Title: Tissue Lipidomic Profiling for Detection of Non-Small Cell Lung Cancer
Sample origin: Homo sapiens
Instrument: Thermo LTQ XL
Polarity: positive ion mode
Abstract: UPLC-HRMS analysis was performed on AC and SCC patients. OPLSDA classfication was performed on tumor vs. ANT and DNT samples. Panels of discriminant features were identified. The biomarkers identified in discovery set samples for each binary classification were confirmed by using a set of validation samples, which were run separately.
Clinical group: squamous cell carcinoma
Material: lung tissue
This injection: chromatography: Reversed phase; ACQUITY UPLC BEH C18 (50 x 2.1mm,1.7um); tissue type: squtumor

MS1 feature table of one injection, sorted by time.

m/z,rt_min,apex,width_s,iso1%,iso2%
404.2065,0.62,2.0e7,12,24,6
518.3109,0.62,9.9e6,9,30,-
453.1672,0.65,2.4e8,12,29,5
415.2113,0.65,1.1e8,12,27,4
432.2379,0.65,4.3e7,12,25,5
362.3260,0.65,2.6e7,12,22,-
437.1931,0.65,9.3e6,12,27,-
274.2739,0.68,8.8e8,10,17,1
318.3001,0.68,1.5e8,10,20,2
230.2477,0.68,3.1e7,12,13,-
460.2689,0.72,1.7e7,12,35,-
188.1756,0.73,2.9e7,14,9,-
126.1026,0.73,2.6e7,15,6,-
346.3312,0.73,2.1e7,9,23,-
272.2582,0.73,1.5e7,11,17,38
370.2948,0.73,1.0e7,11,23,-
302.3050,0.77,4.8e7,10,18,-
336.2295,0.77,2.7e7,14,18,7
361.2732,0.77,2.3e7,14,26,-
621.3028,0.77,1.6e7,8,35,-
112.0872,0.77,1.1e7,16,-,-
296.2581,0.80,6.2e7,10,20,2
334.2139,0.80,5.4e7,8,18,7
372.3105,0.80,3.8e7,10,26,3
509.2872,0.80,2.0e7,7,24,-
532.3841,0.80,1.6e7,9,29,-
553.3133,0.80,1.2e7,9,32,-
318.2401,0.80,1.1e7,10,21,-
576.4102,0.80,8.8e6,9,34,-
568.3394,0.83,7.4e7,9,34,-
468.3081,0.83,3.3e7,11,24,4
398.3263,0.83,2.8e7,12,21,-
444.3316,0.83,2.7e7,9,28,3
416.3366,0.83,2.6e7,9,19,-
400.3055,0.83,2.5e7,9,22,-
465.2610,0.83,2.3e7,7,22,-
488.3577,0.83,2.1e7,9,33,-
421.2347,0.83,1.7e7,7,23,-
448.3417,0.83,9.2e6,9,26,-
606.2949,0.83,8.7e6,9,34,-
